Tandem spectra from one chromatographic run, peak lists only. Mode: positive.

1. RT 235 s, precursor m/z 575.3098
over 20% | 575.3094
5 to 20% | 120.9354 147.0178 573.3008
up to 5% | 121.0355 123.0863 147.0507 147.0904 209.1080 231.0771 287.0401 293.0887 317.1599 329.1618 457.2525 516.3029 519.2493 529.2941 541.2848 572.0281 572.3149

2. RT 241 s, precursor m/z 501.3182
over 20% | 501.3172
5 to 20% | 133.0708 135.0890 147.0912 159.0916 173.1087 175.1249 189.1416 199.1259 217.1389 219.1201 235.1520 247.1153 265.1291 301.1656 347.1758 409.3057 437.2982 455.3097 483.3071 485.3192 499.2932

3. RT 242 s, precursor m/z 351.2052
over 20% | 135.0157
5 to 20% | 117.0397 121.0714 136.0220 148.9965 323.0816 349.1854 351.2056
up to 5% | 133.0730

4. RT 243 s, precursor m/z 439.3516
over 20% | 107.0537 109.0699 119.0558 121.0714 133.0738 135.0890 147.0907 149.1065 189.1414 191.1579 203.1590 204.1636 205.1753
5 to 20% | 93.0356 95.0501 153.0666 163.1215 173.1100 175.1261 201.1445 221.1705 423.3205

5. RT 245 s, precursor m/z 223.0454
over 20% | 190.9792 207.0116 208.9915
5 to 20% | 73.0072 105.0371 169.0113 178.9395 192.9774 196.9553 208.0115 209.9919 210.9872
up to 5% | 128.0336 164.9615 191.9817

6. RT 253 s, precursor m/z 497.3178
over 20% | 497.3185
5 to 20% | 133.0746 147.0891 173.1093 175.1253 190.0269 217.1043 233.1393 247.1203 453.2943 494.2853 495.2983
up to 5% | 95.0518 159.0928 162.0319 185.1084 201.1054 201.1442 205.1406 219.1170 407.2865 463.2819

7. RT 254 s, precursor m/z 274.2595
over 20% | 274.2594
5 to 20% | 88.0405 106.0540 256.2477
up to 5% | 70.0270 71.0301 93.0345 102.0589 105.0391 133.0745 135.0568 137.0332 145.0711 147.0904 171.0932 212.2214 230.2303 231.2319 257.2515

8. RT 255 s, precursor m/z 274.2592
over 20% | 256.2474 274.2594
5 to 20% | 88.0403 106.0532
up to 5% | 70.0262 95.0515 102.0586 105.0384 107.0526 119.0540 137.0311 213.0818 230.2286 231.2375 257.2508

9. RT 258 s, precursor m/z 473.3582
over 20% | 95.0515 107.0530 119.0557 121.0719 133.0728 135.0889 147.0900 149.1064 161.1081 173.1106 175.1246 177.1402 187.1243 189.1419 201.1430 203.1613 205.1379 206.1419 207.1527 409.3388 470.3571 471.3457

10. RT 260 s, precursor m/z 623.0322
over 20% | 393.9627 475.9885 477.9845 540.0037 558.0153 623.0317
5 to 20% | 289.9292 331.9436 351.9498 413.9704 415.9659 455.9828 457.9783 541.0069
up to 5% | 125.9623 269.9223 287.9340 290.9152 329.9479 373.9558

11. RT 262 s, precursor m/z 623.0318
over 20% | 393.9625 475.9899 477.9846 540.0040 558.0143 623.0318
5 to 20% | 289.9294 331.9425 351.9505 353.9459 413.9711 415.9645 455.9817 457.9784 541.0071
up to 5% | 125.9620 269.9222 274.9176 287.9353 290.9138 333.9376 395.9594

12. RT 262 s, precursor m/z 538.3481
over 20% | 184.0508 520.3366
5 to 20% | 104.0742 124.9700 185.0538 521.3402
up to 5% | 86.0614

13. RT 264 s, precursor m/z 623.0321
over 20% | 393.9626 455.9821 477.9850 540.0038 558.0153 623.0321
5 to 20% | 289.9298 331.9425 351.9499 413.9697 415.9662 457.9784 475.9891 541.0051
up to 5% | 269.9228 274.9181 291.9248 333.9381 353.9462 373.9554 395.9606 478.9844

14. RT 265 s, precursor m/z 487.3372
over 20% | 95.0516 121.0709 133.0734 135.0888 147.0908 149.1055 159.0920 161.1079 163.1236 173.1091 175.1244 185.1103 187.1266 189.1419 191.1577 201.1425 203.1584 217.1756 233.1358 423.3179 424.3208 487.3393

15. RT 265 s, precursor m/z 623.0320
over 20% | 477.9849 540.0044 558.0143 623.0316
5 to 20% | 289.9288 331.9426 351.9509 393.9624 413.9703 415.9665 455.9822 457.9776 475.9899 541.0058
up to 5% | 269.9213 373.9552 559.0172

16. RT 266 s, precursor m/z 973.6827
over 20% | 191.1578 423.3192 441.3297 469.3263 470.3298
5 to 20% | 163.1223 189.1414 192.1611 203.1578 205.1752 217.1770 233.1353 261.1322 265.1289 277.1288 279.1445 395.3230 424.3227 442.3314 471.3339 487.3364 488.3417

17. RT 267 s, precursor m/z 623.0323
over 20% | 477.9851 540.0037 558.0149 623.0316
5 to 20% | 289.9296 331.9418 351.9509 393.9629 413.9711 415.9649 455.9817 475.9892 541.0065
up to 5% | 269.9231 290.9162 353.9451 457.9786

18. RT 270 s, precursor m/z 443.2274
over 20% | 443.2279
5 to 20% | 399.1629
up to 5% | 146.0331 400.1670 413.1816 414.1838 415.1949

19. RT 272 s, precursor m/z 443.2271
over 20% | 443.2274
5 to 20% | 399.1637
up to 5% | 105.0371 107.0545 109.0693 133.0718 135.0874 145.0742 146.0329 147.0556 161.1060 197.1100 211.1289 301.1700 400.1672 401.1729 413.1840 441.3253

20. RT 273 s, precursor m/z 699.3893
over 20% | 98.9508 189.1416 191.1570 203.1586 243.0096 411.3547
5 to 20% | 96.9951 127.0095 145.0241 163.1231 192.1611 204.1645 207.1547 224.9959 244.0131 249.1692 393.3418 399.1968 412.3563 437.1864 439.3547 644.0189

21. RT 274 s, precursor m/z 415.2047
over 20% | 119.0551
5 to 20% | 107.0529 120.0591 135.0526
up to 5% | 91.0204 145.0736

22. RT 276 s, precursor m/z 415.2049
over 20% | 119.0548
5 to 20% | 107.0530 120.0581 135.0506 147.0899
up to 5% | 157.0774 173.0337

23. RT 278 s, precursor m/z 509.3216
over 20% | 507.3048 509.3202
5 to 20% | 493.3250

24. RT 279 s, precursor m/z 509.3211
over 20% | 507.3054 509.3189

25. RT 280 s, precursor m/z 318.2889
over 20% | 252.2532 264.2532 270.2649 282.2656 300.2766
5 to 20% | 60.0055 81.0346 83.0144 93.0350 95.0522 97.0675 107.0525 254.2673 256.2480 265.2425 271.2679 283.2677 301.2802 318.2902
up to 5% | 83.0476 121.0705 135.0895

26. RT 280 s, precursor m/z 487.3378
over 20% | 467.3090 485.3216
5 to 20% | 121.0710 159.0905 173.1096 175.1234 177.1410 187.1262 189.1424 201.1427 233.1356 251.1475 451.3173 468.3157 469.3269 487.3326
up to 5% | 119.0549 147.0917 161.1075 203.1233 441.3287 449.3004

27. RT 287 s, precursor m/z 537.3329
over 20% | 189.1428 191.1571 203.1588 204.1643 249.1682 439.3522
5 to 20% | 107.0524 109.0693 119.0549 121.0714 135.0885 149.1068 161.1063 163.1254 175.1240 177.1406 190.1449 192.1622 205.1758 266.0667 393.3436 493.3234

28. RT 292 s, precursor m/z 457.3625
over 20% | 95.0509 107.0532 109.0701 119.0547 121.0704 133.0735 135.0886 137.1040 147.0900 149.1057 163.1239 175.1242 177.1412 187.1263 189.1417 191.1571 203.1589 217.1754 231.1940 297.2433 411.3549 412.3586

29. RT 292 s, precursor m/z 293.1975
over 20% | 293.1971
5 to 20% | 79.0150 95.0160 95.0516 105.0360 119.0544 121.0350 143.0583 145.0722 147.0913 151.0851 165.1020
up to 5% | 91.0193 117.0381

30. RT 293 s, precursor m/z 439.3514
over 20% | 189.1420 191.1576 203.1588
5 to 20% | 95.0511 107.0536 109.0693 119.0552 121.0711 133.0728 135.0885 147.0904 149.1061 161.1072 163.1236 175.1247 177.1401 190.1452 192.1612 201.1427 204.1627 205.1738 249.1684

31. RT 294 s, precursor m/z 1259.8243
over 20% | 641.4039 642.4061
5 to 20% | 643.4075

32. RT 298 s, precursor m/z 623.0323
over 20% | 475.9891 477.9850 540.0039 558.0146 623.0323
5 to 20% | 289.9295 331.9439 351.9507 393.9623 413.9698 415.9657 455.9821 457.9784 541.0057
up to 5% | 125.9622 290.9141 329.9460 333.9381 352.9349 353.9454 373.9563

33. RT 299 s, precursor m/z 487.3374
over 20% | 109.0690 162.0306 175.1259 187.1256 190.0288 251.1475 443.3453
5 to 20% | 119.0558 133.0721 135.0899 147.0895 163.1222 173.1109 177.1396 189.1410 201.1446 205.1391 233.1363 252.1516 423.3144 441.3292 484.3451

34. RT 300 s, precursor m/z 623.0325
over 20% | 477.9847 540.0040 558.0141 623.0322
5 to 20% | 289.9305 331.9438 351.9506 393.9631 413.9691 415.9658 455.9819 457.9772 475.9896 541.0052
up to 5% | 125.9621 329.9475 353.9446 373.9557 395.9583

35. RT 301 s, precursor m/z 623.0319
over 20% | 393.9633 475.9894 477.9847 540.0036 558.0142 623.0319
5 to 20% | 289.9290 331.9417 351.9505 413.9694 415.9661 455.9821 541.0052
up to 5% | 287.9352 291.9244 353.9464 457.9798 478.9849

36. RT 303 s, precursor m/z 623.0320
over 20% | 393.9637 455.9818 475.9895 477.9856 540.0046 558.0143 623.0315
5 to 20% | 289.9299 331.9435 351.9507 413.9713 415.9666 457.9795 541.0079
up to 5% | 125.9626 287.9335 291.9238 333.9391 353.9463 373.9582 478.9831 559.0181

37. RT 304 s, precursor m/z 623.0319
over 20% | 477.9856 540.0039 558.0146 623.0318
5 to 20% | 331.9435 351.9502 393.9637 413.9707 415.9643 455.9835 475.9896 541.0052
up to 5% | 269.9224 289.9282 291.9263 329.9484 333.9405 353.9425 373.9578 457.9784 559.0202

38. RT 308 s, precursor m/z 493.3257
over 20% | 493.3231
5 to 20% | 135.0881 189.1416 201.1406 449.3317 451.3544 491.3024
up to 5% | 81.0352 119.0559 143.0571 147.0905 149.1095 161.0699 175.1243 177.0677 187.1272 189.1048 203.1595 215.1624 231.0739 429.3305 453.3379

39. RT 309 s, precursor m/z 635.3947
over 20% | 147.0177 165.0297 187.1255 189.1423 201.1425 249.1318 407.3227 409.3042 435.3207
5 to 20% | 119.0555 133.0721 147.0917 149.1056 163.1249 175.1237 177.1414 191.1548 199.1265 203.1575 436.3203 453.3305 469.3288

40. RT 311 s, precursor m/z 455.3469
over 20% | 95.0511 109.0693 119.0549 121.0713 133.0734 135.0888 147.0900 149.1062 159.0914 161.1067 163.0875 163.1243 175.1245 177.1399 187.1265 189.1421 191.1581 201.1436 203.1590 205.1380 215.1600 409.3381

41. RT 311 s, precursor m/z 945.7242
over 20% | 189.1420 203.1589 205.1382 207.1535 249.1678 409.3399 410.3432 427.3506 437.3359 455.3470
5 to 20% | 177.1406 187.1265 191.1576 205.1743 206.1421 313.2401 391.3291 428.3550 438.3400 456.3511 471.3442 473.3575

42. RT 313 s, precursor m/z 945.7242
over 20% | 189.1424 203.1588 205.1384 207.1538 249.1686 409.3394 410.3420 427.3509 437.3347 455.3463
5 to 20% | 177.1409 187.1261 191.1567 206.1418 223.1505 313.2415 391.3289 411.3440 428.3557 438.3380 456.3495 473.3583

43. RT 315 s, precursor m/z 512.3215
over 20% | 512.3215
up to 5% | 89.0247 133.0580 144.0491 155.0737 166.0658 177.0881 189.1421 203.1580 210.0945 261.1712 409.3358 437.3355 509.3195 509.8148 510.3244

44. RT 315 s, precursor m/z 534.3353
over 20% | 534.3346
5 to 20% | 495.3405
up to 5% | 89.0250 133.0565 144.0495 166.0638 177.0888 188.0814 189.1395 203.1564 221.1226 409.3385 437.3380 491.3119 493.3244 496.3481 510.3464 510.8408 513.3548 531.3277 531.8259

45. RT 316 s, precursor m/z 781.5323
over 20% | 781.5321
up to 5% | 321.2284

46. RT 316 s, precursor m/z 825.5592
over 20% | 825.5594
up to 5% | 133.0585

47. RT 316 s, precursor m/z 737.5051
over 20% | 737.5048

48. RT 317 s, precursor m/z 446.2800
over 20% | 446.2795
5 to 20% | 133.0583
up to 5% | 89.0248 124.0508 135.0871 144.0497 163.1261 166.0648 173.1105 175.0847 177.0891 221.1205 359.1710 362.1845 425.3355 427.3083 443.2722 443.3450 443.7727 444.3012 444.3472

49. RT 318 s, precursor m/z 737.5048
over 20% | 737.5051

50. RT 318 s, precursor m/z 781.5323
over 20% | 781.5320
up to 5% | 321.2284

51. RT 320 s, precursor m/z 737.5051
over 20% | 737.5045

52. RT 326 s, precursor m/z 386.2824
over 20% | 84.0087 102.0216 130.0209 148.0338 268.2851 310.2977
5 to 20% | 81.0340 95.0521 109.0688 149.1061 269.2880 292.2867 311.2962
up to 5% | 101.0375 107.0539 121.0709 123.0891 293.2816

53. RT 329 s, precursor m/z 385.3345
over 20% | 84.0083 95.0516 130.0210 148.0338 268.2846 269.2872 292.2855 310.2968 311.2969
5 to 20% | 69.0303 83.0486 97.0310 97.0679 102.0222 103.0180 107.0531 109.0693 149.1049 270.2915 282.3004 293.2720 385.3349

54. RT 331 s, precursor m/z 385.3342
over 20% | 97.0671 268.2842 269.2878 292.2861 310.2986 311.2963 385.3326
5 to 20% | 95.0519 96.0468 97.0322 101.0380 103.0165 109.0695 111.0841 121.0710 123.0859 135.0912 149.1060 163.1243 282.3015 293.2851 325.2269

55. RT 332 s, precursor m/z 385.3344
over 20% | 268.2863 292.2852 310.2977 311.2930
5 to 20% | 60.0042 83.0490 93.0366 95.0512 96.0464 97.0305 97.0675 103.0177 107.0549 109.0698 121.0706 123.0870 137.1028 269.2919 293.2740 324.3121 325.2260 385.3326

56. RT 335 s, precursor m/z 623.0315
over 20% | 393.9627 477.9850 540.0036 558.0157 623.0321
5 to 20% | 269.9215 289.9298 331.9416 351.9496 413.9695 415.9649 455.9817 457.9790 475.9893 541.0068 605.2396
up to 5% | 287.9341 290.9125 291.9255 353.9474 545.2147 573.2131

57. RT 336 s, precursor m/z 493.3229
over 20% | 491.3069 493.3255
5 to 20% | 79.0166 95.0513 119.0560 121.0709 123.0859 124.0897 143.0587 145.0733 159.0909 167.0454 375.3177 490.3162

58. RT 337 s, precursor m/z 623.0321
over 20% | 393.9625 475.9889 477.9850 540.0042 558.0151 623.0317
5 to 20% | 125.9624 147.0171 269.9214 289.9283 290.9124 331.9435 351.9510 413.9701 415.9665 455.9829 457.9785 541.0057 545.2162 546.2195 573.2138 605.2390

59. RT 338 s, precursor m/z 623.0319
over 20% | 477.9851 540.0042 558.0140 623.0321
5 to 20% | 147.0171 203.1593 289.9305 331.9433 351.9497 393.9626 413.9717 415.9652 455.9814 475.9885 541.0051 545.2181 605.2380
up to 5% | 165.0298 189.1420 269.9216 395.9594 457.9772

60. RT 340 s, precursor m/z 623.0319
over 20% | 393.9636 475.9895 477.9854 540.0035 558.0156 623.0317
5 to 20% | 147.0172 289.9305 331.9436 351.9509 353.9449 395.9607 413.9691 415.9663 455.9820 457.9786 541.0074
up to 5% | 269.9223 287.9341 290.9152 291.9256 545.2180

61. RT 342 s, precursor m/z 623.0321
over 20% | 393.9644 477.9858 540.0040 558.0145 623.0317
5 to 20% | 147.0177 331.9435 351.9507 413.9709 415.9659 455.9815 457.9781 475.9895 541.0073 620.4417
up to 5% | 269.9209 287.9341 289.9299 333.9371 373.9572 395.9588 619.4382

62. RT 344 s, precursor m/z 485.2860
over 20% | 133.0730 149.0702 482.3638 483.3030
5 to 20% | 91.0199 111.0484 134.0772 147.0538 153.0648 171.0787 483.3651
up to 5% | 85.0289 105.0369 150.0718

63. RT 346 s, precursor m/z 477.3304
over 20% | 137.0323 477.3293
5 to 20% | 109.0320 145.0734 155.0461 159.0926 251.0292 307.0985 363.1626 413.3339 475.3362
up to 5% | 95.0521 107.0536 109.0692 123.0857 138.0349 163.0517 175.0891 187.1295 403.3470 411.3225 460.3807

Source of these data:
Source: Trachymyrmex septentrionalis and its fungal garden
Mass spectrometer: impact HD
Material: fungus garden
Extract: dichloromethane:methanol 2:1
Latitude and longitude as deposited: 34.92 N, 79.35 W
Project: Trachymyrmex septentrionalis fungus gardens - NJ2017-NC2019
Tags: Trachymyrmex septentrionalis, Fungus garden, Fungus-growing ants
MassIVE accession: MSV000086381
